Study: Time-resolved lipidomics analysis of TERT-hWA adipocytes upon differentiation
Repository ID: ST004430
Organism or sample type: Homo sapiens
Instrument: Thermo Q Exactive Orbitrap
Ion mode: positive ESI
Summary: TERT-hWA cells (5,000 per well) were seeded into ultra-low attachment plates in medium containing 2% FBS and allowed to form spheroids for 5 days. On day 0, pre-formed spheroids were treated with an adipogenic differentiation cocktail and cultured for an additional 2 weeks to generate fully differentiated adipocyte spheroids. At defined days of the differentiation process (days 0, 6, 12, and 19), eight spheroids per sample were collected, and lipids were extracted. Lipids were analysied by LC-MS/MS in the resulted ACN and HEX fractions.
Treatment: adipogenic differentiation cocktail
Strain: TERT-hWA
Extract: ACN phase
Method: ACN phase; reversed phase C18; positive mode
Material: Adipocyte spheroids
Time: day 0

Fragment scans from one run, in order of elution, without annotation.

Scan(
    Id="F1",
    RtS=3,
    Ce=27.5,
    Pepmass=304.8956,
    peakList={
    90.9773: 999,
    97.0076: 43
}
)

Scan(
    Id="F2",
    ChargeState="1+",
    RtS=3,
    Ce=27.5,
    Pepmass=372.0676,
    peakList={
    98.9848: 999,
    90.9773: 658,
    174.9925: 603,
    82.9457: 425,
    164.9202: 304,
    97.0075: 279,
    73.0290: 269,
    195.8430: 259,
    120.0784: 244,
    327.0777: 237,
    166.9176: 232,
    111.9370: 224
}
)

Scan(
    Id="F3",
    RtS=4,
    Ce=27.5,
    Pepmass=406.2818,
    peakList={
    164.9208: 999,
    185.0813: 794,
    129.0184: 412,
    97.0085: 408,
    82.9456: 268,
    99.9193: 245,
    355.7638: 238,
    303.9286: 232,
    87.0573: 232,
    299.9460: 201,
    84.0486: 193,
    61.9351: 192
}
)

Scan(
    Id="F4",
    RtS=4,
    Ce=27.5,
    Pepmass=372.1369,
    peakList={
    98.9848: 999,
    90.9775: 899,
    174.9928: 755,
    97.0087: 538,
    327.0778: 474,
    97.0059: 439,
    107.9677: 351,
    189.2179: 308,
    248.8439: 259
}
)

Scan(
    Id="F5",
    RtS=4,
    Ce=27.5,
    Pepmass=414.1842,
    peakList={
    65.8818: 999,
    97.0082: 290,
    90.9773: 271,
    164.9208: 207,
    80.9485: 157,
    327.0773: 144,
    220.9352: 141,
    162.1330: 92,
    81.9872: 88,
    384.8866: 87,
    340.4042: 85,
    350.9848: 80,
    291.3652: 78,
    131.0335: 73
}
)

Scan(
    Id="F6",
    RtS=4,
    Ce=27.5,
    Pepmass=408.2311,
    peakList={
    251.0473: 999,
    133.0863: 372,
    89.0604: 369,
    90.9773: 353,
    195.1232: 328,
    164.9211: 236,
    97.0080: 228,
    311.1048: 142,
    80.9487: 106,
    371.9227: 105,
    307.6959: 103,
    191.0740: 90,
    308.9887: 87,
    65.0397: 84
}
)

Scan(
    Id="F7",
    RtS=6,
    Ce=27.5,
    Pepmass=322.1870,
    peakList={
    187.0972: 999,
    97.0086: 558,
    143.0704: 418,
    180.8949: 418,
    107.9673: 369,
    195.2284: 336,
    160.1483: 328,
    178.8004: 312,
    125.0868: 300,
    55.9581: 271,
    77.0482: 264
}
)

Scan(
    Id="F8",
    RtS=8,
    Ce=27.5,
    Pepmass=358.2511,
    peakList={
    164.9207: 999,
    66.0411: 942,
    91.0549: 757,
    222.8795: 548,
    149.0237: 415,
    97.0081: 301,
    215.0835: 270,
    232.9078: 192,
    275.1410: 171,
    90.9774: 157,
    221.9390: 111,
    182.1928: 90,
    56.9931: 70
}
)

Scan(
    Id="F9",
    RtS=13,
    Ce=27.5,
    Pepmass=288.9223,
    peakList={
    90.9773: 999,
    220.9348: 176,
    66.0011: 121
}
)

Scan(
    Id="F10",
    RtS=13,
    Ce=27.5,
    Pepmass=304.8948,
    peakList={
    90.9773: 999,
    97.0068: 47
}
)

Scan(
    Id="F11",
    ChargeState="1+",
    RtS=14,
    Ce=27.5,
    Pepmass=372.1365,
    peakList={
    98.9847: 999,
    90.9773: 906,
    327.0781: 809,
    174.9926: 632,
    97.0060: 499,
    283.0424: 241,
    133.1060: 239,
    218.2395: 235,
    77.0916: 231,
    153.8678: 219,
    195.1032: 214
}
)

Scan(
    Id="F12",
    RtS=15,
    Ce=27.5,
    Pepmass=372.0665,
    peakList={
    174.9926: 999,
    97.0071: 997,
    90.9773: 931,
    327.0781: 860,
    98.9847: 751,
    83.8985: 330,
    291.0639: 292,
    319.8379: 287
}
)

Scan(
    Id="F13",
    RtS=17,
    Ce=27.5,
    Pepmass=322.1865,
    peakList={
    107.9675: 999,
    97.0086: 901,
    187.0969: 793,
    90.9774: 559,
    227.0314: 472,
    231.7812: 456,
    117.8550: 440,
    150.0328: 437,
    209.8466: 426,
    313.6940: 422,
    211.0359: 417,
    58.0019: 383,
    135.8869: 361,
    76.8783: 356
}
)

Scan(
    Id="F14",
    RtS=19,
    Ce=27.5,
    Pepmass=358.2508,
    peakList={
    164.9209: 999,
    66.0670: 859,
    91.0549: 846,
    222.8794: 601,
    215.0837: 331,
    149.0238: 258,
    232.9085: 202,
    97.0084: 195,
    66.0652: 179,
    90.9773: 126,
    209.0813: 112,
    290.8681: 99,
    97.0056: 97,
    175.1307: 86
}
)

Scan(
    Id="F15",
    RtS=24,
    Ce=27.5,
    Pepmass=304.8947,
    peakList={
    90.9773: 999,
    164.9207: 36,
    97.0061: 32
}
)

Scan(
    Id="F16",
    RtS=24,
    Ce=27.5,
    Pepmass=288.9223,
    peakList={
    90.9773: 999,
    220.9348: 183,
    65.8909: 111,
    97.0070: 54,
    65.8928: 38
}
)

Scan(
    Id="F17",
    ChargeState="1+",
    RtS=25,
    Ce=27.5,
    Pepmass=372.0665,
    peakList={
    97.0068: 999,
    90.9773: 851,
    98.9847: 551,
    327.0792: 379,
    164.9207: 364,
    174.9924: 359,
    82.9455: 325,
    360.1261: 296,
    257.8987: 257,
    136.0088: 238,
    290.7395: 234,
    71.9446: 234,
    322.3583: 233,
    74.0412: 228
}
)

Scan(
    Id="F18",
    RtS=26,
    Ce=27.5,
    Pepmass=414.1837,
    peakList={
    65.9930: 999,
    90.9773: 350,
    97.0072: 310,
    327.0782: 266,
    164.9212: 155,
    65.9914: 152,
    158.0835: 101,
    80.9487: 94,
    133.8232: 80,
    102.1281: 79,
    250.1312: 76,
    132.0954: 74
}
)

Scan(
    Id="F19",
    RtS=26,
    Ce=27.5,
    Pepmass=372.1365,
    peakList={
    90.9773: 999,
    97.0076: 839,
    327.0781: 799,
    98.9849: 494,
    174.9921: 480,
    164.9207: 441,
    142.9389: 382,
    346.9807: 349,
    333.8672: 281,
    248.8182: 280,
    168.9313: 270,
    104.8952: 267,
    82.0949: 262,
    89.0942: 255
}
)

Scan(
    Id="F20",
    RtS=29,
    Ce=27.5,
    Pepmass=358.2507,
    peakList={
    164.9208: 999,
    91.0549: 710,
    149.0235: 533,
    222.8797: 473,
    215.0837: 217,
    97.0078: 183,
    232.9080: 161,
    90.9772: 122,
    221.9386: 114,
    159.0204: 105,
    346.8513: 81,
    156.8127: 79,
    140.9054: 77,
    56.9997: 76
}
)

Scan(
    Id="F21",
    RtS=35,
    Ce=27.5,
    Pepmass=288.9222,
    peakList={
    90.9773: 999,
    220.9350: 176
}
)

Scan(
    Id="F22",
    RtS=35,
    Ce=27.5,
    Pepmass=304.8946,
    peakList={
    90.9773: 999,
    97.0060: 33
}
)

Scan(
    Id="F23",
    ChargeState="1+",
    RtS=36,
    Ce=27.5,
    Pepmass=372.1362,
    peakList={
    90.9772: 999,
    97.0077: 657,
    98.9848: 597,
    327.0794: 438,
    164.9206: 400,
    174.9922: 349,
    82.9457: 238,
    336.8101: 236,
    77.0959: 222,
    70.9289: 195,
    66.8805: 194
}
)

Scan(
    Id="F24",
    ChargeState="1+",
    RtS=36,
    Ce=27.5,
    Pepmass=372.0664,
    peakList={
    174.9926: 999,
    98.9849: 976,
    97.0088: 850,
    90.9774: 731,
    327.0787: 547,
    194.8422: 440,
    162.1129: 414,
    140.8737: 354,
    287.2685: 354,
    309.2263: 352,
    238.2094: 348,
    220.9767: 345,
    152.9460: 331,
    191.0993: 330
}
)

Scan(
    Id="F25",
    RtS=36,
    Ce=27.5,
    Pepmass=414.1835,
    peakList={
    97.0075: 999,
    327.0787: 970,
    164.9209: 914,
    369.1243: 727,
    90.9773: 704,
    80.9484: 432,
    102.1282: 413,
    356.9189: 396,
    305.9046: 383,
    291.8465: 366,
    180.1651: 336,
    162.1373: 332,
    110.0318: 322,
    232.9824: 296
}
)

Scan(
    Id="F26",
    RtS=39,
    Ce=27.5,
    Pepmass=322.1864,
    peakList={
    66.0379: 999,
    97.0069: 330,
    187.0970: 166,
    157.0494: 140,
    180.8945: 121,
    107.9672: 85,
    250.8912: 83,
    80.9484: 73,
    116.9890: 72
}
)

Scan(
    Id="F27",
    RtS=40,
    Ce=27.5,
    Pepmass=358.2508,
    peakList={
    164.9209: 999,
    66.0702: 637,
    222.8796: 542,
    91.0549: 458,
    215.0839: 264,
    149.0237: 264,
    232.9088: 190,
    97.0067: 170,
    90.9772: 84,
    289.9283: 66,
    252.1579: 60,
    212.9044: 59,
    251.0112: 56,
    97.0094: 56
}
)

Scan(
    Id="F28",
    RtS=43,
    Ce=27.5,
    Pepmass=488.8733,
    peakList={
    80.9486: 999,
    97.0064: 968,
    196.8656: 511,
    138.9070: 330,
    207.2512: 329,
    82.9456: 318,
    256.8208: 301,
    89.0605: 274,
    117.0965: 257,
    76.0489: 256,
    179.1013: 244
}
)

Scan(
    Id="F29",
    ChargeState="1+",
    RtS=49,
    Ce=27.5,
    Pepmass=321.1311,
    peakList={
    321.1314: 999,
    82.9457: 6
}
)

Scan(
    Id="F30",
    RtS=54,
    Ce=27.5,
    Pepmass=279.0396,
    peakList={
    149.0236: 999,
    279.0396: 363,
    57.0708: 187,
    80.9486: 175,
    209.0812: 128,
    191.0703: 117,
    82.9455: 65,
    261.1596: 40,
    97.0081: 36,
    199.1492: 34
}
)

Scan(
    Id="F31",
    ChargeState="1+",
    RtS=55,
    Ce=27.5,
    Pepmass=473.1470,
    peakList={
    473.1473: 999,
    409.1756: 352,
    417.0844: 45,
    266.9801: 13,
    205.0243: 12
}
)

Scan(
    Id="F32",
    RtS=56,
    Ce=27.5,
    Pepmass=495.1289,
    peakList={
    495.1293: 999,
    55.0143: 44,
    331.1052: 31,
    55.0129: 13,
    97.0066: 13,
    82.9455: 12,
    80.9484: 10,
    431.1569: 9,
    460.8878: 9,
    300.3710: 8,
    97.0093: 7,
    363.3851: 7,
    452.0343: 7,
    59.0499: 7
}
)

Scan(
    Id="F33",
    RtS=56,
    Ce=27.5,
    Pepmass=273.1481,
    peakList={
    74.0972: 999,
    229.1221: 450,
    255.1747: 262,
    180.0811: 261,
    97.0086: 249,
    161.1008: 223
}
)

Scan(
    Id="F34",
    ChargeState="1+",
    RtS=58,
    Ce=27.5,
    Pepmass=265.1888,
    peakList={
    265.1891: 999,
    80.9486: 16,
    181.0651: 15
}
)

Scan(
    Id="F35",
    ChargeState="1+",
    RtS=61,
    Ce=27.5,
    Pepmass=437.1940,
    peakList={
    437.1945: 999,
    303.1210: 12
}
)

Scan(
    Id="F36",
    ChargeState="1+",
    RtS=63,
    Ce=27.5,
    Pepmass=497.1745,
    peakList={
    497.1758: 999,
    97.0087: 157,
    97.0053: 98,
    80.9485: 82,
    133.0858: 64,
    452.1696: 56,
    234.2074: 56,
    83.0610: 55,
    175.1170: 51,
    250.8970: 50,
    460.0556: 48,
    282.2763: 47,
    160.1057: 47,
    67.0693: 47
}
)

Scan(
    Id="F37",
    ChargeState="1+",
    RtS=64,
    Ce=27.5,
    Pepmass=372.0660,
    peakList={
    98.9848: 999,
    174.9925: 774,
    80.9486: 485,
    251.0004: 298,
    235.0502: 180,
    97.0061: 149,
    159.0422: 127,
    196.8651: 114,
    97.0088: 101,
    82.9455: 96,
    198.8624: 96,
    138.9066: 77,
    135.8820: 77,
    117.0553: 75
}
)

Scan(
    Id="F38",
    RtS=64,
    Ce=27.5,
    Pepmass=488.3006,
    peakList={
    74.0972: 999,
    119.0860: 182,
    120.0893: 55,
    80.9485: 47
}
)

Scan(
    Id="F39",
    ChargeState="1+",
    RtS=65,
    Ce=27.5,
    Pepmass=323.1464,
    peakList={
    323.1469: 999,
    80.9485: 205,
    251.1257: 145,
    97.0069: 34,
    138.9066: 22,
    196.8654: 15,
    113.0605: 13,
    153.0912: 13,
    318.9832: 12,
    180.8949: 11,
    96.0504: 11,
    129.0043: 11,
    92.9512: 11,
    50.9837: 11
}
)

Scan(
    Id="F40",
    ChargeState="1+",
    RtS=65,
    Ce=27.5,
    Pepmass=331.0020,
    peakList={
    98.9848: 999,
    159.0421: 193,
    176.9897: 130,
    174.9923: 75,
    314.2234: 43,
    96.9225: 37,
    116.9953: 35,
    97.0064: 32,
    80.9486: 31
}
)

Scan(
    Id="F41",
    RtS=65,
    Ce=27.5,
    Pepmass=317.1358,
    peakList={
    80.9485: 999,
    317.1370: 882,
    82.9456: 572,
    155.0705: 167,
    97.0086: 164,
    198.8625: 102,
    140.9038: 99,
    138.9066: 58,
    232.9591: 55,
    196.9998: 54,
    57.0707: 47,
    197.0829: 46,
    64.0755: 46,
    140.8352: 44
}
)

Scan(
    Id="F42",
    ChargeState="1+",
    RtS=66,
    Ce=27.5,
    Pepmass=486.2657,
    peakList={
    119.0860: 999,
    441.2089: 52,
    135.0807: 31
}
)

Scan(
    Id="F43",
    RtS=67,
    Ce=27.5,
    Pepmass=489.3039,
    peakList={
    74.0972: 999,
    75.1006: 158,
    119.0859: 145,
    120.0892: 95
}
)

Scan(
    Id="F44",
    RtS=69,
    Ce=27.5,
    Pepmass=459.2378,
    peakList={
    119.0860: 999,
    120.0893: 260,
    80.9486: 60,
    135.0807: 41,
    97.0088: 30
}
)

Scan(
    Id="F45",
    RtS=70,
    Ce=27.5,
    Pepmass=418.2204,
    peakList={
    119.0860: 999,
    120.0893: 926,
    121.0925: 240,
    164.9209: 64,
    331.1306: 61,
    97.0068: 60,
    122.0959: 56,
    136.0841: 36
}
)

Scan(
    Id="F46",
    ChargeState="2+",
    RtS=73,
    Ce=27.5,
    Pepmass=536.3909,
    peakList={
    89.0603: 999,
    122.0817: 992,
    216.9231: 801,
    145.1226: 795,
    299.0621: 713,
    80.9485: 413,
    97.0061: 361,
    97.0092: 254,
    133.0862: 219,
    206.8939: 185,
    226.9520: 180,
    131.1070: 160,
    224.8762: 158,
    167.0555: 156
}
)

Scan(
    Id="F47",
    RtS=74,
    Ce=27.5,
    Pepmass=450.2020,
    peakList={
    409.1758: 999,
    80.9485: 47,
    450.2019: 35
}
)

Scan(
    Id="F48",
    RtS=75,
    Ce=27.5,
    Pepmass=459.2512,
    peakList={
    119.0860: 999,
    80.9485: 499,
    66.0999: 377,
    358.1306: 329,
    97.0078: 288,
    357.1275: 230,
    164.9208: 203,
    206.8938: 136,
    343.1316: 116,
    90.9772: 101,
    417.0146: 92,
    411.2617: 90,
    370.1412: 89,
    158.9779: 84
}
)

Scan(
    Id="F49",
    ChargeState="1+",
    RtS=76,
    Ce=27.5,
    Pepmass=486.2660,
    peakList={
    119.0860: 999,
    441.2092: 60,
    135.0806: 46,
    97.0065: 42,
    201.0569: 42,
    74.0972: 31
}
)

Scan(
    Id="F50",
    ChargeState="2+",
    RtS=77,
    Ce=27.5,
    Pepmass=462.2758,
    peakList={
    119.0860: 999,
    120.0893: 580,
    135.0807: 192,
    136.0841: 159,
    121.0925: 113,
    66.1765: 65,
    417.2195: 56,
    147.0655: 48,
    80.9485: 47,
    66.1785: 45,
    97.0079: 37,
    74.0972: 36,
    69.0342: 34,
    129.0551: 33
}
)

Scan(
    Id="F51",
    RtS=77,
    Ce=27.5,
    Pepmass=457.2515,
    peakList={
    119.0860: 999,
    356.1313: 593,
    97.0062: 390,
    300.0690: 234,
    80.9488: 152,
    56.9248: 147,
    224.2761: 146,
    164.9208: 142,
    350.6561: 130,
    171.0555: 129,
    194.1772: 128,
    71.9312: 127,
    50.9285: 122,
    124.8386: 120
}
)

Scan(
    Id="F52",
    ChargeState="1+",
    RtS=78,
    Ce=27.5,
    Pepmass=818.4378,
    peakList={
    387.1938: 999,
    331.1305: 709,
    119.0860: 226,
    97.0080: 173,
    216.9229: 79,
    399.4199: 78,
    275.1671: 73,
    226.9524: 72,
    341.1316: 72,
    121.9423: 71,
    368.0994: 69,
    423.3373: 68,
    93.9371: 64,
    331.7761: 62
}
)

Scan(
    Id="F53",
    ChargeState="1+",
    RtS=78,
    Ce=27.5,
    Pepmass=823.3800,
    peakList={
    437.1941: 999,
    409.1753: 205,
    97.0069: 131,
    767.6283: 48,
    126.1569: 47,
    453.8021: 44,
    334.1619: 40,
    444.7738: 39,
    162.0786: 38,
    192.9160: 36,
    335.6954: 36,
    81.0089: 36,
    76.9250: 36,
    478.8755: 35
}
)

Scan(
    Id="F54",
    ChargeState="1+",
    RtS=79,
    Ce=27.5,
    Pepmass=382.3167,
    peakList={
    103.0760: 999,
    80.9486: 487,
    97.0070: 347,
    164.9211: 292,
    138.9070: 214,
    82.9456: 139,
    198.8632: 136,
    58.0660: 131,
    140.9037: 125,
    320.1530: 110,
    59.0501: 102,
    197.8853: 101,
    95.9308: 99
}
)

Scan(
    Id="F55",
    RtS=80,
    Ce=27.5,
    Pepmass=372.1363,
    peakList={
    66.0417: 999,
    327.0791: 618,
    98.9848: 475,
    66.0437: 460,
    97.0067: 399,
    80.9486: 394,
    174.9921: 192,
    100.8871: 130,
    223.9969: 130,
    64.9926: 124,
    220.1494: 123,
    138.9223: 123,
    78.8764: 114,
    63.0765: 113
}
)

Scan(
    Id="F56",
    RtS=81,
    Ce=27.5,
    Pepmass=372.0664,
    peakList={
    65.9320: 999,
    65.9300: 924,
    327.0783: 779,
    174.9924: 427,
    97.0088: 401,
    98.9847: 380,
    72.8903: 178,
    184.0538: 158,
    60.9019: 145,
    131.9688: 138,
    78.0655: 138,
    108.0678: 137,
    71.9211: 136
}
)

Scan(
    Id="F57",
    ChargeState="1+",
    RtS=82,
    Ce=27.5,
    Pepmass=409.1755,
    peakList={
    409.1758: 999,
    65.9029: 25,
    164.9207: 21,
    222.8794: 15,
    65.9049: 8,
    80.9485: 7,
    90.9773: 6,
    224.8764: 6,
    97.0058: 6
}
)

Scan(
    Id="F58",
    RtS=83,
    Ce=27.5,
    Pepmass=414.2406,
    peakList={
    66.0388: 999,
    313.1208: 454,
    90.9773: 287,
    80.9486: 286,
    327.0788: 274,
    220.9351: 249,
    97.0062: 228,
    82.9456: 216,
    164.9208: 172,
    180.8949: 140,
    218.9207: 105,
    369.1255: 105,
    83.0498: 90,
    50.9304: 86
}
)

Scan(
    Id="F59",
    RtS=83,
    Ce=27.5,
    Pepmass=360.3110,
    peakList={
    164.9209: 999,
    97.0075: 567,
    224.8761: 392,
    135.1171: 227,
    80.9484: 214,
    191.1804: 199,
    163.0762: 187,
    242.2896: 160,
    50.9187: 149,
    229.0417: 136,
    203.8439: 135,
    151.9106: 134,
    194.8720: 128,
    90.9770: 125
}
)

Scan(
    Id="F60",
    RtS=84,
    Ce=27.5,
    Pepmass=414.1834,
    peakList={
    65.8936: 999,
    65.8916: 594,
    313.1208: 460,
    90.9773: 409,
    97.0061: 404,
    80.9486: 366,
    327.0783: 198,
    97.0095: 195,
    220.9349: 192,
    164.9209: 186,
    102.1284: 160,
    158.9645: 157,
    180.8948: 150,
    82.9454: 136
}
)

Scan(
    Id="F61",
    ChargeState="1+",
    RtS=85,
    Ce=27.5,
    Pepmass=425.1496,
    peakList={
    425.1495: 999,
    220.9349: 882,
    306.8522: 834,
    90.9772: 717,
    97.0062: 346,
    164.9210: 320,
    288.9222: 251,
    166.9165: 214,
    82.9455: 206,
    365.1924: 197,
    200.8672: 189,
    80.9487: 188,
    337.2997: 175,
    84.0757: 173
}
)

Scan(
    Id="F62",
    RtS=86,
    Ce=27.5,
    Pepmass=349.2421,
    peakList={
    164.9208: 999,
    65.8980: 777,
    222.8793: 397,
    97.0073: 266,
    82.9456: 176,
    96.9222: 68,
    80.9486: 68,
    104.0993: 63,
    268.7234: 62,
    74.9725: 60,
    106.0325: 54,
    74.9426: 51,
    122.0910: 50,
    53.0786: 48
}
)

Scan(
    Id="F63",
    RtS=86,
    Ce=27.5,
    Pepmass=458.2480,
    peakList={
    80.9486: 999,
    357.1269: 438,
    97.0067: 421,
    164.9210: 383,
    224.8754: 261,
    222.8796: 250,
    119.0860: 214,
    433.8025: 185,
    307.8864: 177,
    322.2634: 162,
    194.0501: 162,
    260.0802: 160,
    90.9775: 155,
    91.9910: 134
}
)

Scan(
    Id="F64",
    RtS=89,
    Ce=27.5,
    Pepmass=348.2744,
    peakList={
    164.9208: 999,
    222.8795: 423,
    97.0076: 163,
    82.9456: 113,
    80.9485: 78,
    303.0802: 59,
    292.8026: 53,
    334.1984: 52,
    107.0543: 51,
    213.7869: 48,
    51.0002: 44
}
)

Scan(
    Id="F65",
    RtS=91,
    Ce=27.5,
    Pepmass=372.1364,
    peakList={
    97.0075: 999,
    98.9848: 928,
    90.9772: 855,
    327.0789: 643,
    174.9927: 465,
    82.9455: 448,
    80.9486: 412,
    352.7696: 362,
    64.0131: 348,
    347.3549: 348,
    66.0141: 345,
    168.0749: 296,
    226.8499: 296,
    245.2719: 287
}
)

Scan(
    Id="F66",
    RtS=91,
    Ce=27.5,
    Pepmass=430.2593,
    peakList={
    133.0652: 999,
    90.9774: 319,
    158.9646: 309,
    66.0660: 217,
    80.9486: 158,
    226.9520: 130,
    66.0640: 123,
    97.0069: 121,
    311.2947: 109,
    251.1286: 105,
    294.8792: 84,
    164.9210: 60,
    302.8713: 40,
    89.0605: 38
}
)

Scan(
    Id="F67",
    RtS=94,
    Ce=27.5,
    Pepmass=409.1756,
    peakList={
    409.1756: 999,
    164.9209: 136,
    222.8794: 93,
    97.0074: 72,
    90.9771: 56,
    224.8762: 47,
    80.9485: 47,
    251.0469: 39,
    66.0996: 33,
    252.0508: 25,
    296.9444: 23,
    68.0278: 22,
    146.0120: 21,
    265.0574: 20
}
)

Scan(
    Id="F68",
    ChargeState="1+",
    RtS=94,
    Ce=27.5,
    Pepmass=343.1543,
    peakList={
    163.0757: 999,
    105.0340: 503,
    80.9486: 441,
    90.9773: 153,
    164.9208: 148,
    240.2325: 112,
    97.0087: 62,
    244.0932: 42,
    97.0054: 41,
    224.8770: 41,
    306.8525: 38,
    216.9235: 31,
    158.9644: 30
}
)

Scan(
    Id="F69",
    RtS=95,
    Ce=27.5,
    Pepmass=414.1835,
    peakList={
    66.0246: 999,
    66.0226: 722,
    327.0787: 612,
    80.9485: 568,
    102.1283: 502,
    82.9455: 322,
    97.0061: 320,
    164.9209: 250,
    220.9350: 248,
    90.9772: 213,
    97.0088: 211,
    405.8043: 189,
    180.8947: 183,
    176.1957: 182
}
)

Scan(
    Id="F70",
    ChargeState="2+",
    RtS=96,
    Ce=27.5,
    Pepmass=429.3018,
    peakList={
    65.8983: 999,
    89.0604: 329,
    133.0863: 320,
    97.0070: 304,
    164.9207: 243,
    65.8968: 151,
    121.0652: 145,
    90.9772: 131,
    224.8764: 130,
    292.8631: 119,
    165.0916: 112,
    757.8817: 88,
    160.4136: 86,
    282.3361: 82
}
)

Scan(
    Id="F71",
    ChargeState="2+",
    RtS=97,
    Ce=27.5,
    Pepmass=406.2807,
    peakList={
    65.8940: 999,
    65.8920: 708,
    164.9209: 650,
    222.8793: 609,
    185.0813: 608,
    97.0090: 293,
    80.9487: 286,
    97.0058: 259,
    82.9456: 182,
    387.9161: 169,
    591.3026: 163,
    430.8033: 150,
    314.4423: 149,
    393.2116: 147
}
)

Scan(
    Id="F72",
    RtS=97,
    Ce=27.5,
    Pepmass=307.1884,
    peakList={
    164.9209: 999,
    307.1885: 216,
    180.8949: 69,
    97.0079: 49,
    90.9773: 43,
    57.0707: 33
}
)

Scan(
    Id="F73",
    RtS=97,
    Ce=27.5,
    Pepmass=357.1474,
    peakList={
    357.1477: 999,
    90.9773: 259,
    65.9624: 211,
    220.9346: 183,
    97.0067: 98,
    65.9604: 88,
    164.9207: 46,
    175.0157: 40,
    180.8941: 30,
    265.3016: 27,
    265.0729: 27,
    317.2832: 27,
    239.9200: 27,
    219.7558: 25
}
)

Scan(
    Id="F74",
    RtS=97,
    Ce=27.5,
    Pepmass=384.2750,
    peakList={
    97.0071: 999,
    80.9486: 565,
    164.9209: 384,
    180.8950: 209,
    278.9327: 199,
    257.1910: 194,
    134.0930: 190,
    294.3434: 186,
    193.1018: 186,
    362.2063: 184,
    84.8927: 181,
    71.0133: 174
}
)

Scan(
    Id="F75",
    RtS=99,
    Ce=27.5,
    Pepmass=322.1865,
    peakList={
    97.0071: 999,
    187.0970: 663,
    199.1696: 423,
    180.8951: 394,
    311.8215: 351,
    279.2202: 306,
    69.9395: 247
}
)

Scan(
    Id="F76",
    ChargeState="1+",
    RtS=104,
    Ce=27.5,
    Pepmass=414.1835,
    peakList={
    97.0074: 999,
    90.9773: 637,
    327.0778: 584,
    80.9486: 536,
    102.1281: 364,
    82.9455: 289,
    220.9353: 252,
    341.7168: 211,
    179.8542: 209,
    140.9324: 193,
    194.1928: 190,
    92.0571: 187
}
)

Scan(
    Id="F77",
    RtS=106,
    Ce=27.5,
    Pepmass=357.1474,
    peakList={
    357.1477: 999,
    90.9772: 361,
    220.9347: 329,
    97.0066: 207,
    288.9225: 82,
    164.9207: 54,
    175.0160: 43,
    85.9974: 39,
    141.1657: 38,
    69.0805: 36,
    143.9209: 34,
    148.8342: 34,
    268.7354: 34,
    58.0323: 34
}
)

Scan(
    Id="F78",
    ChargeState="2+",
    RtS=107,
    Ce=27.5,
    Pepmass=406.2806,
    peakList={
    66.4049: 999,
    164.9208: 651,
    222.8794: 594,
    185.0813: 479,
    66.4068: 472,
    97.0064: 343,
    280.8377: 230,
    280.8911: 222,
    445.2776: 187,
    361.2372: 187,
    549.9691: 187,
    217.4405: 184,
    90.9771: 183,
    79.3800: 181
}
)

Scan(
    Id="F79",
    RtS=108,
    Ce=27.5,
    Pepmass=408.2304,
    peakList={
    251.0471: 999,
    195.1234: 660,
    89.0604: 639,
    97.0081: 402,
    133.0862: 338,
    164.9210: 301,
    222.8793: 242,
    80.9487: 199,
    90.9774: 193,
    311.1057: 140,
    224.8764: 125,
    57.0708: 110,
    399.1448: 91,
    331.3602: 88
}
)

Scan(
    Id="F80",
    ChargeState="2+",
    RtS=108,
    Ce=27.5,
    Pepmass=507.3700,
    peakList={
    133.0862: 999,
    89.0604: 915,
    177.1124: 507,
    71.0863: 184,
    85.1019: 180,
    149.1173: 156,
    155.0994: 154,
    221.1389: 152,
    97.0086: 132,
    199.1261: 115,
    306.8521: 108,
    87.0448: 105,
    131.0709: 103,
    97.0059: 94
}
)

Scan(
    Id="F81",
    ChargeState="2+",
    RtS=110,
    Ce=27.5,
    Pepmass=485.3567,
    peakList={
    89.0603: 999,
    133.0862: 954,
    177.1125: 351,
    71.0862: 172,
    149.1174: 160,
    85.1018: 133,
    97.0061: 121,
    164.9209: 119,
    87.0448: 111,
    124.0811: 108,
    155.0991: 99,
    102.0681: 91,
    199.1254: 80,
    97.0095: 77
}
)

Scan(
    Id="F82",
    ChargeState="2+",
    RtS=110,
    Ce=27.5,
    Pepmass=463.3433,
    peakList={
    133.0862: 999,
    89.0604: 992,
    65.7190: 588,
    177.1125: 440,
    221.1388: 235,
    149.1175: 208,
    97.0078: 188,
    71.0863: 176,
    85.1019: 168,
    124.0809: 125,
    80.0552: 117,
    65.7171: 102,
    199.1257: 92,
    155.0995: 82
}
)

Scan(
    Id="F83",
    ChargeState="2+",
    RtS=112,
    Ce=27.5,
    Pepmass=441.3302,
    peakList={
    89.0604: 999,
    133.0863: 924,
    90.9773: 408,
    177.1124: 363,
    66.4044: 291,
    71.0863: 281,
    85.1019: 185,
    158.9646: 181,
    221.1387: 146,
    199.1255: 119,
    149.1175: 110,
    102.0680: 86,
    97.0083: 84,
    87.0446: 83
}
)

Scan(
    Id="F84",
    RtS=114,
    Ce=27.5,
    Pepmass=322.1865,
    peakList={
    97.0083: 999,
    187.0971: 827,
    115.0762: 327,
    257.1748: 309,
    129.0078: 283,
    110.0416: 271,
    159.9613: 264,
    80.9487: 264,
    175.2219: 257,
    55.0107: 255,
    188.8950: 252,
    56.9756: 252,
    280.2071: 250,
    287.0993: 243
}
)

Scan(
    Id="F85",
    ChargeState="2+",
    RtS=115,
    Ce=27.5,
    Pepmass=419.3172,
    peakList={
    89.0604: 999,
    133.0862: 958,
    65.6595: 687,
    177.1125: 516,
    71.0864: 386,
    65.6576: 262,
    164.9211: 188,
    97.0059: 186,
    85.1019: 182,
    149.1177: 135,
    102.0681: 123,
    221.1387: 121,
    87.0448: 102,
    97.0093: 95
}
)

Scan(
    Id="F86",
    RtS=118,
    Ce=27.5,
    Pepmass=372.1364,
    peakList={
    269.2674: 999,
    268.2640: 240,
    90.9772: 222,
    97.0059: 198,
    174.9926: 193,
    327.0785: 193,
    98.9847: 180,
    85.0291: 106,
    97.0092: 100,
    82.9458: 94,
    280.7330: 77,
    220.0412: 68,
    213.9336: 66,
    71.0989: 65
}
)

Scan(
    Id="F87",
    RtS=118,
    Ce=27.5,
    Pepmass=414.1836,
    peakList={
    90.9773: 999,
    327.0780: 903,
    97.0064: 880,
    80.9485: 706,
    164.9207: 433,
    220.9348: 404,
    82.9457: 324,
    188.2330: 197,
    83.9963: 187,
    66.0672: 186,
    234.2452: 183,
    116.0610: 177
}
)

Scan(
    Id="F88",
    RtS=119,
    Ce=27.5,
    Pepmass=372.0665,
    peakList={
    65.8946: 999,
    269.2674: 866,
    97.0077: 325,
    174.9928: 232,
    268.2642: 232,
    98.9846: 207,
    90.9772: 144,
    327.0786: 116,
    85.0291: 94,
    330.1118: 78,
    145.0864: 76,
    107.9673: 76,
    67.9506: 74
}
)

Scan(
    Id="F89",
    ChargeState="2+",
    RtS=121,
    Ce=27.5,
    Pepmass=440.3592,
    peakList={
    89.0604: 999,
    133.0863: 744,
    90.9773: 715,
    66.1945: 628,
    158.9643: 561,
    423.3324: 262,
    177.1125: 250,
    97.0083: 205,
    283.1755: 203,
    372.1664: 195,
    85.1018: 181,
    71.0863: 161,
    149.1174: 145,
    229.2166: 134
}
)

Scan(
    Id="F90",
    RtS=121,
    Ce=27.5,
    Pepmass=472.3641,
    peakList={
    66.0458: 999,
    66.0439: 676,
    97.0084: 420,
    80.9486: 362,
    315.1813: 358,
    133.0863: 254,
    90.9775: 251,
    143.0246: 163,
    430.7850: 153
}
)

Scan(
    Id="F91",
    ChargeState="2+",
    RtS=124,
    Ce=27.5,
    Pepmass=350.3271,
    peakList={
    151.0969: 999,
    66.3759: 679,
    164.9210: 536,
    89.0604: 531,
    133.0865: 206,
    90.9773: 181,
    97.0080: 180,
    66.3744: 168,
    57.0708: 164,
    71.0863: 149,
    85.1018: 136,
    224.8763: 129,
    222.8798: 98,
    295.3170: 95
}
)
